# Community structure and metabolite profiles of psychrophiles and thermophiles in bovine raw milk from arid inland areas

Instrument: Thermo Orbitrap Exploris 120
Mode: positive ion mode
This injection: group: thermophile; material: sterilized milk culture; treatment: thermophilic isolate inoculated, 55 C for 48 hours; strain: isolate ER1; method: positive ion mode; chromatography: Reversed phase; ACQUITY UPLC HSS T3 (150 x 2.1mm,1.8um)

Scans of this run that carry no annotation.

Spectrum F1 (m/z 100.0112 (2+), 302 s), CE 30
          m/z интенсивность
      59.0603           100
      60.0444            11
      63.5056             7
      63.5505             9
      69.2482             8
      69.6927             8
      87.0343             8
      91.6575             8
     114.3767             8

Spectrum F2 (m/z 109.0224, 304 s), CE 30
          m/z интенсивность
      42.0339            20
      77.0011             5
      77.9987            39
      86.0064            10
      87.0040           100
      96.0093             4

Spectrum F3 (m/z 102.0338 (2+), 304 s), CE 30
          m/z интенсивность
      56.9648            31
      58.5045             5
      59.0604            40
      60.0444             9
      67.5099            13
      70.0126            31
      76.5152             4
      79.0179           100
      81.5205            33
      85.0284             6
      88.0231            23
      90.5258            86
      91.0280             6
      99.5311            18
     102.0338            97
     110.5415             9
     111.0389            13
     122.5471            18

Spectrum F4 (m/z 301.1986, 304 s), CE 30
          m/z интенсивность
      54.6324             8
     110.5466             7
     118.7853             8
     199.3544             8
     301.1990           100

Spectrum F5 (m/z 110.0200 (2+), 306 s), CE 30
          m/z интенсивность
      77.9987            45
      86.0063             4
      87.0040           100
      87.5053             5
      88.0042            15
      89.5067            64
      90.0081             5
      90.5068             5
      98.5120            69
      99.0135             6
      99.5122            19
     110.0200            67
     113.9636            29
     131.9742            15
     154.9902            10

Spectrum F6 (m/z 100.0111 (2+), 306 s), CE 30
          m/z интенсивность
      48.6776             7
      54.0471             7
      59.0604           100
      59.7059             8
      60.0447            10
      65.7388             7
      65.8911             7
      69.3374             6
      79.4226             7
      79.6620             7
      84.5408             7
      90.2159             9
     111.7389             8

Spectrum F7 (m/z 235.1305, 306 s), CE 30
          m/z интенсивность
      75.0471             5
      86.0965           100
      97.9001             5
     235.1311            29

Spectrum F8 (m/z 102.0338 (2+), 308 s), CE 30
          m/z интенсивность
      56.9648            19
      58.5044             7
      59.0604            23
      60.0444             5
      61.0073             7
      67.5098             9
      70.0126            46
      79.0178           100
      81.5206            14
      88.0232            24
      90.5258            32
      99.5312             8
     102.0339            10

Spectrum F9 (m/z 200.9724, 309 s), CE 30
          m/z интенсивность
      45.2922            71
      49.3052            70
      78.6107            72
     114.9718           100
     117.3806            65
     159.7268            62

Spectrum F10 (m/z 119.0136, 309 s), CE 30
          m/z интенсивность
      55.0125             5
      59.0730            17
      72.0808           100
      73.0847             6

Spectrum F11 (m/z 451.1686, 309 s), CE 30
          m/z интенсивность
      51.9281            49
      56.7592            43
      64.4387            42
      68.3895            52
     270.4430            53
     344.3139            93
     451.1690           100

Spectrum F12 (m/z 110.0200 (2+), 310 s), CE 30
          m/z интенсивность
      77.9987            43
      87.0040           100
      87.5053             5
      88.0042            17
      89.5067            54
      90.0083             5
      90.5069             5
      98.5120            63
      99.0136             5
      99.5122            19
     110.0200            52
     113.9637            25
     131.9742            14
     154.9902             9

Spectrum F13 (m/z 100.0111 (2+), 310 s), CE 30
          m/z интенсивность
      47.9682             7
      59.0604           100
      60.0445            14
     128.7237             9
     179.5642             9

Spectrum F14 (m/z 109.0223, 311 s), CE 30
          m/z интенсивность
      42.0339            20
      77.0010             4
      77.9987            39
      86.0064            10
      87.0040           100

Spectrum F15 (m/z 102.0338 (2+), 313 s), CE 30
          m/z интенсивность
      56.9648            33
      58.5046             5
      59.0604            55
      60.0444            12
      61.0071             4
      67.5100            13
      70.0126            28
      79.0179           100
      81.5206            35
      85.0284             7
      88.0232            25
      90.5259            90
      91.0280             5
      99.5311            18
     102.0339            99
     110.5415            10
     111.0390            17
     122.5472            22

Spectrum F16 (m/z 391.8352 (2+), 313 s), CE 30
          m/z интенсивность
      84.0809            28
     100.0386             7
     102.0916            26
     123.1166            19
     149.0235            43
     167.6202             8
     234.1775           100
     234.6801            33
     241.7311             7
     284.1856            21
     300.1696             8
     302.1967            33
     316.3214            11
     424.3023            13
     445.5174             8
     721.7272             8

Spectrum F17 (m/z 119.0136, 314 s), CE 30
          m/z интенсивность
      58.0652             7
      59.0729            19
      72.0809           100

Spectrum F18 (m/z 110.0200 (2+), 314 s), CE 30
          m/z интенсивность
      77.9987            45
      87.0040           100
      87.5053             5
      88.0042            20
      88.5031             4
      89.5067            65
      90.0083             5
      90.5068             7
      97.0095             4
      98.5120            69
      99.0135             5
      99.5122            27
     110.0201            64
     113.9637            28
     131.9742            15
     154.9902            11

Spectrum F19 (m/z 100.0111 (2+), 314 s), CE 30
          m/z интенсивность
      59.0604           100
      60.0444            11
     112.1466             6

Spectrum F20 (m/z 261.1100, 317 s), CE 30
          m/z интенсивность
      58.0651            10
      70.0786             6
      96.8689             6
     138.1819             6
     242.2485             6
     261.1093           100

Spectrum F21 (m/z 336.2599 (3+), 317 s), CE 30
          m/z интенсивность
     118.5228             9
     123.1166            77
     126.0098            11
     140.1446            13
     145.0491            13
     162.0766            12
     181.4449            13
     202.1080           100
     203.1107            14
     208.0067             9
     210.5443            12
     283.2640            56
     284.2637            11
     302.1966            36
     312.2542            55
     340.3228            67
     341.2451            14
     341.3257            14
     414.5523            11
     583.4705            20
     670.7990            11

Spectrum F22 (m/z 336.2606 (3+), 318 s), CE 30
          m/z интенсивность
     123.1169            64
     140.1433             8
     143.0941            17
     145.0501            18
     162.0768            13
     184.1335            19
     202.1076           100
     203.1110            10
     245.1502             8
     283.2635            45
     284.1856             9
     284.2661            10
     302.1958            24
     312.2533            48
     312.7556            17
     324.2191            10
     336.2645             7
     340.3212            69
     341.2449             7
     341.3243            15
     540.4278             7
     583.4680             9

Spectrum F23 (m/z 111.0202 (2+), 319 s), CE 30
          m/z интенсивность
      77.9987            36
      78.9989             6
      79.4978            30
      87.0040            74
      87.5054             7
      88.0042            59
      88.5031           100
      89.0017            14
      89.5067            27
      90.5069            13
      91.0058            25
      97.0095            12
      98.5120            35
      99.5122            56
     100.0111            55
     100.5099            13
     111.0203            22
     113.9637            23
     115.9640             6
     116.9618             7
     131.9743            10
     133.9747             6

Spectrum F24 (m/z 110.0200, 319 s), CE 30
          m/z интенсивность
      42.0339            27
      77.9987            39
      86.0063             5
      87.0040           100
      88.0042            25
      97.0095             6
     110.0200            23

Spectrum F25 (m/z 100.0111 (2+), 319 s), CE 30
          m/z интенсивность
      47.2127             8
      59.0604           100
      60.0445            11
      65.5892             7
      77.0755             7
      82.0037             8
      83.0133             8
      84.3967             7
      91.7929             8
     134.9828             7

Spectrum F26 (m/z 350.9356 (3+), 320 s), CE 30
          m/z интенсивность
     123.1168           100
     124.1210            15
     140.1437            14
     143.0946            19
     145.0498            17
     146.1177            30
     155.6051            11
     184.1335            15
     202.1078            61
     215.1516            56
     246.1344            31
     283.2635            75
     284.1858            12
     284.2670            16
     312.2542            24
     324.2173            20
     340.3213            96
     341.3249            26
     346.2237            38
     366.3402            11
     389.2647            11
     540.4293            15

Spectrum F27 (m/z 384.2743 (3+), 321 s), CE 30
          m/z интенсивность
     123.1170           100
     143.0943            30
     145.0488            23
     182.6032            20
     193.1397            41
     202.1079            82
     246.1328            24
     283.2638            57
     312.2546            25
     312.7577            25
     340.3202            95
     459.2989            20
     643.1448            20
     710.0489            18

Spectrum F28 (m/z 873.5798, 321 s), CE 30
          m/z интенсивность
     533.2548            25
     534.2579            47
     535.2605            18
     592.2682            16
     593.2736            74
     594.2778           100
     595.2815            39
     873.5751            10

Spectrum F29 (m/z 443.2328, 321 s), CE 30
          m/z интенсивность
     443.2328           100

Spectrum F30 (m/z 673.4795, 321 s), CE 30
          m/z интенсивность
      81.0700           100
      95.0854            75
     372.3489            73
     398.2057            77
     415.1489            71

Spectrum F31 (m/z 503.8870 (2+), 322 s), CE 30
          m/z интенсивность
     123.1169            32
     202.1080            27
     283.2642            17
     284.1862            15
     340.3214           100
     341.3253            16
     366.3372             9
     385.2713             8
     402.2102             8
     503.8907            10
     553.2369             5
     585.3747            21
     586.3771             9
     623.5032             5
     677.6461             5
     823.6016            11

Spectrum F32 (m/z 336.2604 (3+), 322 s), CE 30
          m/z интенсивность
     123.1169           100
     124.1206            12
     128.1071             8
     140.1436             8
     143.0944             8
     145.0500             9
     164.6098             7
     193.1384            41
     193.6400            13
     202.1076            66
     203.1107             9
     283.2628            56
     284.1858             8
     284.2679             9
     302.1963            37
     312.2545            17
     312.7549            11
     324.2164            17
     340.3210           100
     341.3237            22
     345.2381            18
     540.4263            13

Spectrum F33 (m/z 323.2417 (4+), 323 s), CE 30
          m/z интенсивность
     135.0808            38
     139.3682            35
     193.1386            58
     202.1079           100
     312.2545            60
     340.3206            51
     431.0764            33

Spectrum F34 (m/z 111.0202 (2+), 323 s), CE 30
          m/z интенсивность
      77.9987            32
      78.9988             7
      79.4978            35
      87.0040            66
      87.5054             7
      88.0042            58
      88.5031           100
      89.0016            13
      89.5067            25
      90.5069            12
      91.0058            28
      97.0094            12
      98.5120            33
      99.5122            54
     100.0111            59
     100.5097            12
     111.0202            23
     113.9636            21
     115.9640             6
     116.9618             6
     131.9743             7
     133.9746             6

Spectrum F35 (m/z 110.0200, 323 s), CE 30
          m/z интенсивность
      42.0339            28
      77.9987            46
      86.0063             5
      87.0040           100
      88.0042            32
      96.0093             4
      97.0094             7
     110.0200            25

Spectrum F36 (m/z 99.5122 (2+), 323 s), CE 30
          m/z интенсивность
      59.0603           100
      60.0445             7
      83.0857             6
      92.0997             5
      93.7951             5
     101.0709            14

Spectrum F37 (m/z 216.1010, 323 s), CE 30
          m/z интенсивность
      85.7551             4
     174.0542            89
     216.1013           100

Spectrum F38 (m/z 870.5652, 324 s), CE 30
          m/z интенсивность
     519.2397             5
     531.2382             7
     533.2546            61
     591.2603             4
     592.2679            58
     593.2754           100

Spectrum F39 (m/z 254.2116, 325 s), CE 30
          m/z интенсивность
      57.0699            68
      67.0546            45
      69.0702            72
      75.8767            34
      81.0702            83
      83.0854            54
      95.0853           100
      97.1010            65
     109.1012            63
     152.1440            66

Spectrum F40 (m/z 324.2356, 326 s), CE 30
          m/z интенсивность
     135.0804           100
     136.0837             5

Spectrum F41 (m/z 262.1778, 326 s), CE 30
          m/z интенсивность
      65.0574            21
      78.0164            25
     148.9836            25
     262.1796           100

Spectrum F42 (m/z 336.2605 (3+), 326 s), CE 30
          m/z интенсивность
     123.1169           100
     124.1207             9
     140.1442             9
     184.1334            13
     193.1379            35
     193.6397             8
     202.1079            60
     262.2324             8
     283.2627            64
     284.1850            10
     284.2675             8
     302.1957            44
     312.2539            21
     324.2166            12
     325.2180             7
     340.3218            82
     341.2446            13
     341.3230            21
     345.2398            16
     421.2636             8
     745.7354             8
     991.3632             8

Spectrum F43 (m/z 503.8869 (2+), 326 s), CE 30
          m/z интенсивность
     116.6996             9
     123.1173            23
     152.7237             8
     202.1080            29
     245.9049             8
     283.2618            17
     284.1879            14
     299.0624             9
     340.3211           100
     341.3246            12
     402.2134             9
     440.4278             8
     585.3746            30
     818.0024            11
     823.5977            11

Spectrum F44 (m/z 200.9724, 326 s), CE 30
          m/z интенсивность
      57.0699           100
      60.0443            80
      65.0357            68
     109.0879            65

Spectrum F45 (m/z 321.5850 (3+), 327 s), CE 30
          m/z интенсивность
     123.1173            80
     171.1250            32
     202.1080            63
     226.1415            19
     258.1705           100
     283.2630            44
     298.2753            17
     340.3219            49

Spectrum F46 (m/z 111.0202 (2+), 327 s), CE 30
          m/z интенсивность
      77.9987            28
      78.9990             5
      79.4978            37
      87.0040            56
      87.5053             5
      88.0042            53
      88.5031           100
      89.0016            13
      89.5067            22
      90.5069            12
      91.0058            29
      97.0095            10
      98.5120            27
      99.5122            52
     100.0111            58
     100.5099            13
     111.0203            22
     113.9636            17
     115.9640             7
     116.9620             8
     131.9742             7
     133.9746             6

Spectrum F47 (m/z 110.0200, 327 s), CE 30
          m/z интенсивность
      42.0339            30
      77.9987            42
      87.0040           100
      88.0042            35
      97.0094             9
      99.0137             4
     100.0111             4
     110.0200            24

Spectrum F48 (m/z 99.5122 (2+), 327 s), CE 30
          m/z интенсивность
      45.9311             5
      53.1762             5
      59.0604           100
      73.8945             5
      76.3719             6
     101.0454             6
     101.0712            17
     126.3666             5
     132.4913             5
     151.4444             6

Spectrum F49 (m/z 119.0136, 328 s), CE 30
          m/z интенсивность
      59.0730            14
      72.0808           100
      91.0538             7

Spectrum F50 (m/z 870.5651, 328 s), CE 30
          m/z интенсивность
     519.2391             4
     531.2391             6
     533.2548            57
     591.2607             4
     592.2679            57
     593.2755           100

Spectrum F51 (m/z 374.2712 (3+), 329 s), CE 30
          m/z интенсивность
     123.1172            57
     136.3748            18
     162.0953            22
     184.1332            21
     202.1071           100
     216.1225            42
     283.2643            45
     312.2552            22
     340.3225            65
     416.2280            23
     540.4302            18
     816.1956            19

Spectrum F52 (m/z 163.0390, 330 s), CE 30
          m/z интенсивность
     163.0390           100
     163.1112             9
     164.0425             8
     192.0241             4
     193.1146             4
     269.4750             5
     406.3846             4
    1058.6334             5

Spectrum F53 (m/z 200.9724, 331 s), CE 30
          m/z интенсивность
      46.3488            89
      47.5505            98
      47.7472            99
      62.5223            99
     119.7938            93
     158.9623           100

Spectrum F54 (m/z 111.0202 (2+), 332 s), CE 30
          m/z интенсивность
      77.9987            21
      78.9988             6
      79.4979            34
      87.0040            42
      88.0042            49
      88.5031           100
      89.0016            12
      89.5067            17
      90.5069            10
      91.0058            30
      97.0095            11
      98.5120            22
      99.5122            47
     100.0111            56
     100.5098            14
     111.0202            20
     113.9636            12
     115.9640             6
     116.9617             7
     131.9743             4
     133.9744             5
     138.9799             4

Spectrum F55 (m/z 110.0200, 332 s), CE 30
          m/z интенсивность
      42.0339            31
      77.9987            40
      78.9989             4
      87.0040           100
      88.0042            38
      96.0092             4
      97.0095            10
     100.0111             7
     110.0200            23

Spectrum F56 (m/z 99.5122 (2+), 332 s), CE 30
          m/z интенсивность
      59.0604           100
      60.0444            10
      71.0623             4
      91.5143             6
     101.0712            18
     104.8801             5
     150.5892             5
     197.4009             6

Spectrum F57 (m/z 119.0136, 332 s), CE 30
          m/z интенсивность
      55.0542             6
      59.0731            22
      72.0808           100
      73.0839             6

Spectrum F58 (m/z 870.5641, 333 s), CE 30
          m/z интенсивность
     519.2393             4
     531.2402             7
     533.2546            60
     591.2600             4
     592.2680            58
     593.2755           100

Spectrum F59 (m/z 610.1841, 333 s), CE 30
          m/z интенсивность
      73.0469            54
      91.0576            48
      93.9532            14
     114.0736            21
     149.0457            16
     221.0849            32
     239.0953            52
     281.0507            14
     285.0098            87
     299.0616            38
     355.0702           100
     356.0693            15
     400.9831            19
     418.9949            16
     531.2379            20

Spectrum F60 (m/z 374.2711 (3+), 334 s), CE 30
          m/z интенсивность
     123.1171           100
     143.0942            62
     153.8432            24
     159.0657            26
     185.6617            25
     202.1073            33
     209.3197            22
     216.1234            59
     283.2662            58
     340.3219            99
     416.2319            27
     488.6926            22
     540.4274            34

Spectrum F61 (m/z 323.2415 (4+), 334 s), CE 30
          m/z интенсивность
     193.1392            40
     202.1079           100
     314.2716            30
     340.3190            58
     982.2390            35

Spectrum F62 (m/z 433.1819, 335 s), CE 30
          m/z интенсивность
     250.0720            96
     266.0668           100
     278.0657            85
     282.0973            88
     296.0738            71
     403.8382            48

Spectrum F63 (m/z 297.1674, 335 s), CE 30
          m/z интенсивность
      57.0700             4
      89.0051             3
     282.0526            13
     297.1675           100
